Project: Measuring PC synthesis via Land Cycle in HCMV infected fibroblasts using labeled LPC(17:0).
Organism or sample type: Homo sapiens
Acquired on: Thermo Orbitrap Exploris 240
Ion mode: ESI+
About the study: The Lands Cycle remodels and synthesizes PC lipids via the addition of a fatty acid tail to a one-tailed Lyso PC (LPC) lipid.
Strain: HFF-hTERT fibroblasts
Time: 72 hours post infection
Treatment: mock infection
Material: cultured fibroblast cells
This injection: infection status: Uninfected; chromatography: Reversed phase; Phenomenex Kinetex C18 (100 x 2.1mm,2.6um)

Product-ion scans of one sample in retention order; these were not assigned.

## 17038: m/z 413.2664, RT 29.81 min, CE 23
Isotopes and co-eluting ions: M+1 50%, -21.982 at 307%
|m/z (Th)|Height [%]|
|:-:|:-:|
|92.9054|13.5|
|196.8535|10.9|
|201.0278|13.0|
|413.2663|100.0|

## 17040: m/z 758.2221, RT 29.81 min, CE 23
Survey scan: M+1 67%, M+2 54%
|m/z (Th)|Height [%]|
|:-:|:-:|
|96.0251|3.0|
|129.8452|3.3|
|149.0450|7.1|
|167.0558|8.2|
|221.0846|12.8|
|225.0434|10.6|
|239.0952|18.0|
|275.2786|3.3|
|281.0511|26.5|
|285.2498|3.1|
|295.1038|10.2|
|299.0615|100.0|
|341.0172|4.8|
|355.0697|34.5|
|359.0279|26.3|
|415.0362|37.3|
|429.0878|44.6|
|503.1070|55.4|
|676.4252|3.2|
|758.2201|5.7|

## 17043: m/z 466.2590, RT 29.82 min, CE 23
|m/z (Th)|Height [%]|
|:-:|:-:|
|83.0893|100.0|
|83.9888|85.5|
|97.1220|73.1|
|110.9002|80.3|
|136.9819|77.9|
|137.9932|85.1|
|173.2004|83.9|
|228.8400|92.9|
|257.8486|82.8|
|280.7372|86.3|
|384.2366|96.9|

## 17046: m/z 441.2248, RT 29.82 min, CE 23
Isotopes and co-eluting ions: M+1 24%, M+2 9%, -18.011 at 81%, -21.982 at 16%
|m/z (Th)|Height [%]|
|:-:|:-:|
|258.0529|3.7|
|441.2248|100.0|

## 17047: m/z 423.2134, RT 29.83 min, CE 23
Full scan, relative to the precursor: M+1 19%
|m/z (Th)|Height [%]|
|:-:|:-:|
|51.9364|6.4|
|79.9317|6.7|
|157.9991|6.4|
|172.0422|6.7|
|311.3536|7.1|
|423.2136|100.0|

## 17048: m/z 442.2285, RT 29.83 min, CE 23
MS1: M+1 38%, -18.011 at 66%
|m/z (Th)|Height [%]|
|:-:|:-:|
|54.9814|13.6|
|101.8886|15.1|
|137.8783|15.7|
|319.9650|16.8|
|442.2262|100.0|

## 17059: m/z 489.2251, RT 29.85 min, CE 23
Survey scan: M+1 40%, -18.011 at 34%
|m/z (Th)|Height [%]|
|:-:|:-:|
|115.9447|5.8|
|271.1519|5.9|
|341.8272|6.5|
|400.9846|8.3|
|489.2242|100.0|

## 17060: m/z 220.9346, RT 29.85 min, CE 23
|m/z (Th)|Height [%]|
|:-:|:-:|
|55.3813|16.1|
|58.6405|17.0|
|58.8444|18.2|
|75.5078|18.4|
|90.2799|18.6|
|90.9765|100.0|
|104.5954|17.8|
|113.2204|18.0|

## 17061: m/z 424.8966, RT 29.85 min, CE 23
|m/z (Th)|Height [%]|
|:-:|:-:|
|84.0988|95.6|
|93.8682|90.6|
|149.8088|88.5|
|156.8369|100.0|
|157.8245|93.5|
|261.1494|97.2|
|265.1732|97.1|

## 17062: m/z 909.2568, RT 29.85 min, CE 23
|m/z (Th)|Height [%]|
|:-:|:-:|
|146.1532|84.0|
|335.7291|79.2|
|379.2639|93.9|
|477.6888|100.0|
|665.8380|87.6|
|686.2394|90.7|
|763.0770|85.8|
|889.0668|89.1|

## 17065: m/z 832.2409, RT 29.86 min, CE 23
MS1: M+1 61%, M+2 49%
|m/z (Th)|Height [%]|
|:-:|:-:|
|94.0809|7.0|
|139.8647|8.4|
|202.0889|11.3|
|221.0848|15.1|
|225.0429|7.9|
|232.8389|6.6|
|239.0952|23.0|
|281.0513|18.5|
|299.0625|27.8|
|355.0700|100.0|
|359.0287|14.7|
|373.8719|8.1|
|383.7916|7.1|
|415.0368|15.5|
|429.0895|8.9|
|441.3918|8.1|
|680.6491|7.7|

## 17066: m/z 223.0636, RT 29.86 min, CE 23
|m/z (Th)|Height [%]|
|:-:|:-:|
|107.1275|12.7|
|110.1074|11.2|
|115.8413|11.8|
|195.9643|11.3|
|223.0635|100.0|
